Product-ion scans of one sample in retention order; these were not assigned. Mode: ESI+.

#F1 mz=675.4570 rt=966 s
# large
339.253
# medium
340.254 / 337.238 / 321.247 / 319.219 / 303.233
# small
357.222 / 338.239 / 335.221 / 323.257 / 322.253 / 320.228 / 319.293 / 127.109

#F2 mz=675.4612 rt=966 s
# large
339.256
# medium
357.229 / 340.257 / 337.231 / 321.242 / 319.241 / 303.230 / 301.213
# small
394.695 / 357.288 / 351.245 / 338.242 / 317.242 / 305.235

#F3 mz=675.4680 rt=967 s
# large
339.253 / 303.225
# medium
357.227 / 340.286 / 340.249 / 322.244 / 321.237 / 319.219 / 317.218 / 305.259 / 301.212
# small
337.236 / 302.243 / 239.164

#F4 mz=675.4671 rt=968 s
# large
339.251
# medium
340.257 / 337.240 / 321.239 / 319.220 / 303.227
# small
357.228 / 338.247 / 305.245 / 301.206 / 285.222 / 139.108 / 127.112 / 95.086

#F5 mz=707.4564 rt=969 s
# large
339.251 / 319.223
# medium
369.224 / 351.213 / 340.250 / 333.210 / 321.241 / 303.235
# small
690.469 / 689.437 / 387.284 / 337.245 / 320.287 / 320.219

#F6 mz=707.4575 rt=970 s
# large
339.254
# medium
689.470 / 369.230 / 351.215 / 340.261 / 321.240 / 320.232 / 319.230 / 303.234
# small
673.461 / 353.235 / 337.240 / 304.250 / 285.218

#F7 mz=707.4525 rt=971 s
# large
339.251
# medium
707.453 / 369.225 / 340.259 / 321.246 / 319.226 / 303.228
# small
690.463 / 689.454 / 387.235 / 351.231 / 333.201 / 322.247 / 320.226

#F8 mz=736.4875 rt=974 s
# large
720.477 / 719.469 / 702.464 / 701.461 / 355.244 / 337.233 / 319.227
# medium
721.494 / 703.472 / 702.569 / 347.217 / 338.242 / 320.227
# small
701.630

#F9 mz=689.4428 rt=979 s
# large
339.250
# medium
340.258 / 335.216 / 321.238 / 319.229 / 315.190 / 303.229
# small
655.423 / 371.236 / 355.250 / 337.232 / 322.241 / 317.203 / 301.223

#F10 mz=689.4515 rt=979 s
# large
340.254 / 339.254
# medium
337.238 / 335.218 / 321.240 / 319.227 / 303.230
# small
338.241 / 335.270 / 333.208 / 322.238 / 320.227 / 304.230 / 301.212

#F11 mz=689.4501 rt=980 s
# large
339.254
# medium
340.254 / 321.240 / 319.225 / 303.234
# small
341.269 / 337.233 / 335.221 / 333.208 / 322.249 / 317.214 / 304.235 / 301.217 / 123.117

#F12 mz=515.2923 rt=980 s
# large
177.054
# medium
178.060 / 145.026
# small
303.217 / 177.134 / 159.118

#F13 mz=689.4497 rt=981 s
# large
339.252
# medium
340.255 / 321.240 / 303.231
# small
341.258 / 335.221 / 333.201 / 322.242 / 319.223 / 317.208 / 304.235 / 286.223 / 285.219 / 257.228

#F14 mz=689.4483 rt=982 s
# large
339.251
# medium
340.256 / 321.242 / 303.235
# small
341.254 / 337.239 / 333.209 / 322.242 / 319.224 / 315.188 / 304.236 / 285.222 / 225.153 / 123.118

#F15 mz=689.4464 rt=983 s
# large
339.251
# medium
340.257 / 321.240 / 303.229
# small
341.268 / 335.223 / 334.210 / 333.205 / 322.244 / 319.224 / 317.211 / 304.235 / 285.213 / 123.115

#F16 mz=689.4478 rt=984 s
# large
339.252
# medium
340.251 / 321.242 / 303.231
# small
353.232 / 341.261 / 335.210 / 333.208 / 322.240 / 320.228 / 319.225 / 317.209 / 304.232 / 285.230

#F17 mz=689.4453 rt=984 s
# large
339.252
# medium
340.254 / 321.239 / 303.229
# small
341.255 / 337.236 / 333.204 / 322.241 / 320.229 / 319.224 / 304.238 / 285.220 / 265.174 / 251.166

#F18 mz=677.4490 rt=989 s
# large
339.252 / 319.225
# medium
340.257 / 321.303 / 321.237 / 320.232 / 303.221 / 285.221 / 127.112
# small
659.473 / 641.442 / 341.263 / 325.268 / 301.219

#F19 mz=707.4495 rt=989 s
# large
339.251
# medium
369.228 / 340.256 / 321.245 / 320.228 / 319.223 / 303.233
# small
689.579 / 671.451 / 351.212 / 337.233 / 333.201 / 322.249 / 285.222

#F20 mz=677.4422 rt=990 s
# large
339.251 / 319.226
# medium
659.442 / 340.254 / 321.298 / 321.240 / 303.225
# small
677.442 / 322.246 / 320.225 / 306.248 / 285.219 / 127.112 / 95.086

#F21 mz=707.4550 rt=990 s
# large
339.252 / 319.228
# medium
707.465 / 689.471 / 340.255 / 321.241 / 303.233
# small
690.437 / 369.224 / 351.225 / 333.226 / 322.244 / 317.257 / 285.210

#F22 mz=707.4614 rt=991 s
# large
339.250
# medium
369.228 / 353.235 / 340.258 / 321.241 / 319.220 / 303.234
# small
689.539 / 689.502 / 689.450 / 333.203 / 321.290 / 320.225 / 304.241

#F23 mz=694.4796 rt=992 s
# large
339.248
# medium
677.485 / 340.256 / 325.276 / 319.222
# small
678.493 / 676.485 / 660.444 / 659.467 / 340.206 / 321.235 / 305.248 / 304.236 / 303.187

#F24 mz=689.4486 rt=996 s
# large
339.252 / 289.216
# medium
672.471 / 671.432 / 627.452 / 353.227 / 340.259 / 337.231 / 333.211 / 321.244 / 317.225 / 303.227 / 271.203
# small
628.456

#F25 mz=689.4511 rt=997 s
# large
339.252 / 333.206 / 289.216
# medium
672.453 / 671.445 / 627.464 / 340.298 / 340.256 / 321.244 / 317.207 / 315.198 / 303.234 / 290.219 / 253.189

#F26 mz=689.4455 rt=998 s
# large
339.250 / 289.216
# medium
672.457 / 671.454 / 627.454 / 333.248 / 333.205 / 321.240 / 319.227 / 315.197 / 303.229 / 290.217 / 271.207 / 123.114

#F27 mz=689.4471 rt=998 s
# large
339.252 / 289.214
# medium
672.465 / 671.450 / 628.461 / 627.454 / 340.262 / 333.204 / 321.238 / 315.192 / 303.232 / 290.215 / 271.203 / 123.115

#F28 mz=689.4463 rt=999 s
# large
339.251 / 289.216
# medium
672.460 / 671.446 / 627.449 / 340.256 / 333.204 / 321.245 / 319.227 / 315.192 / 303.227 / 290.216 / 271.199
# small
285.213

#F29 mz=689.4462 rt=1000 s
# large
339.252 / 289.216
# medium
672.444 / 671.446 / 627.460 / 340.250 / 333.206 / 321.241 / 319.225 / 315.195 / 303.227 / 290.223 / 271.202 / 253.192

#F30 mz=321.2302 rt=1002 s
# large
201.162 / 161.132 / 135.118 / 123.115 / 121.101 / 109.101 / 107.088 / 105.069 / 95.085 / 93.069 / 81.069
# medium
149.131 / 133.101 / 83.047

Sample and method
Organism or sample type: Eremophila granitica
MS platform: micrOTOF-Q II
Sample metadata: material: leaf extract; phylogenetic clade: h12; setting: eremean
Study: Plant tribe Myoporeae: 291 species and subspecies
